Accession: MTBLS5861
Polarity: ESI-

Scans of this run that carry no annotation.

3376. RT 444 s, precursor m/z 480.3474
         Mass Intensity [%]
      140.011             2
      196.038            11
      214.048             3
      283.265           100
      283.310             3
      283.352             3
      284.268            36
      285.271             4

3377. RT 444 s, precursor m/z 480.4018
         Mass Intensity [%]
      196.038            10
      214.048             3
      283.265           100
      283.310             3
      283.352             2
      284.268            34
      285.271             4

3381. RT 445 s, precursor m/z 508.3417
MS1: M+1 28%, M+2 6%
         Mass Intensity [%]
      152.995             2
      224.069             8
      255.233             2
      283.265           100
      284.268            28
      309.280            11
      310.284            38
      311.286             6
      508.344            16

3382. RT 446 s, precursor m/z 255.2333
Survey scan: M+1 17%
         Mass Intensity [%]
       73.010             3
       75.007             2
       83.049             3
       95.017             2
       99.927             5
      126.027             2
      126.969             2
      127.014             3
      129.101             3
      131.060             3
      136.934             3
      137.863             3
      152.000             2
      154.949             3
      155.035             2
      170.042             2
      180.991             5
      195.179             3
      197.010             3
      213.153             4
      231.089             3
      255.234           100

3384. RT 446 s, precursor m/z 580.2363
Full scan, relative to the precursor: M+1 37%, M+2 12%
         Mass Intensity [%]
      141.960             5
      152.995            16
      163.896             4
      178.884             5
      205.931             2
      224.071             6
      236.925             3
      242.081             2
      283.264           100
      284.268            14
      437.266             2
      487.195             2
      503.187             5
      504.191             3
      508.342            76
      509.345            22
      510.347             3
      520.192             8
      544.216            10
      545.213             4
      562.225             4
      580.236            25

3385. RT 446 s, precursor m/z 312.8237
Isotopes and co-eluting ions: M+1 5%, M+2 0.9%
         Mass Intensity [%]
      126.905           100
      199.031             3
      227.062             3
      255.233             3
      271.052            13

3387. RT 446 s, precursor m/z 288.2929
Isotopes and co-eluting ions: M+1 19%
         Mass Intensity [%]
      269.276             1
      288.293           100

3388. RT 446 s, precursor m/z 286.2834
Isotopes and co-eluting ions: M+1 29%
         Mass Intensity [%]
      268.272             1
      286.283           100

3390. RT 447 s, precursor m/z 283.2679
         Mass Intensity [%]
      265.253             2
      266.258             1
      268.273             2
      283.265           100

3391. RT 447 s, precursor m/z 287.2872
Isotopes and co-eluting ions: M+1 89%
         Mass Intensity [%]
      268.272             2
      287.287           100

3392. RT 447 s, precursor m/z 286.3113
         Mass Intensity [%]
      268.272           100

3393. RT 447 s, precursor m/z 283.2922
         Mass Intensity [%]
      265.254            25
      268.273            20
      269.275             5
      283.293           100

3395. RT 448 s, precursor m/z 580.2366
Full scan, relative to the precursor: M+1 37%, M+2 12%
         Mass Intensity [%]
      141.959             5
      152.995            15
      178.885             4
      220.933             3
      224.070             6
      236.927             5
      277.953             5
      283.264           100
      284.268            20
      431.166             4
      437.267             6
      464.311             4
      480.312             4
      503.188             7
      504.191             5
      508.342            81
      509.344            21
      520.188             9
      521.199             3
      544.215            20
      545.215             4
      580.237            31

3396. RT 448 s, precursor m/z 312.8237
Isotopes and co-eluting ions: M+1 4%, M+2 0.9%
         Mass Intensity [%]
      126.905           100
      199.030             4
      227.062             4
      229.042             2
      255.232             2
      271.052            16

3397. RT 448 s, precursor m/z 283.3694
         Mass Intensity [%]
      265.254           100
      266.257            27
      268.273            70

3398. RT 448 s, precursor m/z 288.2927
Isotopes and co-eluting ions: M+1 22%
         Mass Intensity [%]
      269.275             4
      288.291           100

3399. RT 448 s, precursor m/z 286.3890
         Mass Intensity [%]
      268.273           100
      269.275            20

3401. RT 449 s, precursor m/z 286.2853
         Mass Intensity [%]
      268.272             3
      286.284           100

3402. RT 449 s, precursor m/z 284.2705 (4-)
         Mass Intensity [%]
      265.254             3
      268.273             3
      284.268            64
      286.284           100
      286.311            16
      286.332            10
      286.354             9
      286.390            15
      286.431             3
      286.451             3
      287.287            49
      288.291             6

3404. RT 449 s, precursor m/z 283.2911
         Mass Intensity [%]
      265.254            16
      266.257             4
      268.272             7
      269.276             2
      283.292           100

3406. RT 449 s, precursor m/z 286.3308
         Mass Intensity [%]
      268.272            31
      269.276             7
      286.332           100

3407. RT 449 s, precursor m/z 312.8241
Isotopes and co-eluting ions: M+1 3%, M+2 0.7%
         Mass Intensity [%]
      126.905           100
      199.030             4
      227.062             5
      271.052            16

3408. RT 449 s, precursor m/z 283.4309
         Mass Intensity [%]
      265.254           100
      266.257            31
      268.273            49

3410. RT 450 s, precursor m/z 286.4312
         Mass Intensity [%]
      268.273           100
      269.276            19

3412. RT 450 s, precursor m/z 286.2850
         Mass Intensity [%]
      268.273             3
      269.277             1
      286.284           100

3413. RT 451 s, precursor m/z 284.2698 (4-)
         Mass Intensity [%]
      265.254             4
      268.272             3
      284.268            70
      286.284           100
      286.311            17
      286.332            10
      286.354             9
      286.390            16
      286.431             3
      286.451             3
      287.287            51
      288.289             7

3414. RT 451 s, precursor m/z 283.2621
         Mass Intensity [%]
      265.254             5
      266.256             1
      268.272             2
      283.266           100

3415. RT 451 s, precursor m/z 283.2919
         Mass Intensity [%]
      265.254            17
      266.258             5
      268.273             7
      283.293           100

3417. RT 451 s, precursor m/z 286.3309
         Mass Intensity [%]
      268.273            35
      269.276             8
      286.332           100

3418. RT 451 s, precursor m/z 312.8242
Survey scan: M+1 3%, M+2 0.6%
         Mass Intensity [%]
      126.905           100
      173.998             3
      199.031             3
      227.062             6
      229.041             3
      255.233             3
      271.052            18
